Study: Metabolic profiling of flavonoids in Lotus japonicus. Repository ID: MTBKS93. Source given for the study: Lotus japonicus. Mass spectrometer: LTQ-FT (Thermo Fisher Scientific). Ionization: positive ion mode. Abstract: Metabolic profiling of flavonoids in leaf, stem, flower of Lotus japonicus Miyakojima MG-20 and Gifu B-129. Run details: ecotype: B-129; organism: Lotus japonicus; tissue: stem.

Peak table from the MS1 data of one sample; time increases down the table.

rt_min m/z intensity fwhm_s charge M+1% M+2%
35.02 804.2917 7.5e4 13 1 37 -
35.02 786.3022 5.0e4 10 1 42 -
35.02 633.1428 3.9e4 12 1 29 -
35.02 817.9884 2.2e4 24 - - -
35.04 584.2911 8.5e4 11 1 25 -
35.04 266.2324 4.5e4 8 - - -
35.04 809.2470 2.4e4 12 - - -
35.05 816.9590 2.2e4 3 - - -
35.05 271.1878 1.8e4 8 - - -
35.05 911.2812 1.7e4 11 - - -
35.06 589.2464 3.2e4 7 - - -
35.09 542.2078 1.1e5 10 1 22 -
35.09 556.2598 5.0e4 10 - - -
35.09 547.1628 1.9e4 10 - - -
35.10 378.0350 6.7e4 26 - - -
35.10 550.8484 2.0e4 101 - - -
35.11 526.2162 4.1e4 3 - - -
35.12 249.2059 4.0e4 10 - - -
35.12 521.2228 2.6e4 10 - - -
35.13 482.2230 1.7e4 10 - - -
35.13 933.2652 1.7e4 10 - - -
35.16 741.2233 9.1e4 9 1 36 8
35.16 811.9190 2.0e4 16 - - -
35.17 271.1886 1.0e5 2 - - -
35.19 795.2339 6.9e4 10 - - -
35.21 835.2256 3.4e4 10 1 52 -
35.22 380.0327 5.2e4 5 - - -
35.23 796.2374 2.5e4 10 - - -
35.23 832.2885 2.4e4 10 1 47 -
35.26 297.0966 2.3e4 3 - - -
35.27 862.2971 3.7e4 11 1 49 -
35.28 1140.6044 3.8e4 3 - - -
35.29 271.1877 2.2e4 3 - - -
35.29 1152.5504 2.0e4 31 1 57 -
35.30 249.2059 3.7e4 7 - - -
35.32 806.2188 2.3e4 10 - - -
35.33 810.3905 7.3e4 4 - - -
35.33 765.2234 1.0e5 12 1 41 -
35.33 266.2324 4.5e4 10 1 15 -
35.33 400.1310 1.9e4 7 2 42 -
35.35 805.2152 5.4e4 10 - - -
35.35 1151.5472 3.9e4 37 - - -
35.35 1003.3281 2.3e4 13 - - -
35.35 271.1878 2.0e4 7 - - -
35.36 821.1913 2.1e4 5 - - -
35.37 249.2058 3.8e4 4 - - -
35.43 376.0379 6.0e4 11 - - -
35.43 249.2059 3.7e4 6 1 21 -
35.44 683.2920 2.1e4 11 - - -
35.47 818.9165 3.9e4 5 - - -
35.47 816.9673 2.7e4 4 - - -
35.47 611.2878 2.5e4 3 - - -
35.48 266.2324 4.7e4 14 1 15 -
35.48 271.1877 1.8e4 4 - - -
35.49 1163.4028 2.3e4 3 - - -
35.49 570.3257 1.9e4 3 - - -
35.49 552.3013 3.9e4 10 - - -
35.51 1101.6547 2.3e4 10 1 67 -
35.51 550.8481 1.7e4 7 - - -
35.51 517.2642 1.7e4 8 - - -
35.52 271.1876 1.7e4 3 - - -
35.55 814.9658 3.1e4 4 - - -
35.55 599.1968 7.3e4 9 - - -
35.57 997.6270 1.7e4 7 - - -
35.58 557.2582 3.1e4 2 - - -
35.59 600.2002 1.9e4 9 - - -
35.59 665.2628 1.7e4 8 - - -
35.59 1119.6884 3.6e4 5 - - -
35.61 540.9440 2.8e4 3 - - -
35.62 538.2281 1.1e5 10 1 23 -
35.62 503.1911 7.1e4 10 1 30 -
35.62 249.2059 3.7e4 10 - - -
35.63 660.3071 2.6e4 10 - - -
35.63 543.1836 2.0e4 9 - - -
35.65 703.1478 3.2e4 9 1 34 -
35.65 340.5834 2.3e4 7 2 36 -
35.66 703.1320 3.4e4 6 - - -
35.66 595.1655 3.4e4 12 - - -
35.70 374.1441 6.2e4 4 - - -
35.70 562.3337 1.9e4 61 1 27 -
35.71 376.0379 7.8e4 13 - - -
35.71 266.2324 4.3e4 8 1 17 -
35.72 381.0368 1.7e4 5 - - -
35.73 559.3620 2.6e4 63 2 77 -
35.73 706.3278 2.2e4 8 - - -
35.74 670.2340 6.1e4 10 1 27 -
35.76 487.2148 5.7e4 10 1 30 -
35.76 640.2235 3.0e4 13 - - -
35.76 447.2223 1.7e4 7 - - -
35.77 378.0350 6.6e4 28 - - -
35.79 249.2059 3.8e4 9 1 24 -
35.80 447.1296 2.9e4 3 - - -
35.80 376.0379 6.6e4 5 1 19 -
35.80 379.0998 3.6e4 10 - - -
35.82 266.2324 4.5e4 14 - - -
35.85 380.0292 8.2e4 5 - - -
35.85 549.1237 2.1e4 9 - - -
35.86 1142.6606 2.3e4 4 - - -
35.88 1139.6141 7.2e4 3 - - -
35.91 804.2681 3.0e4 11 1 50 -
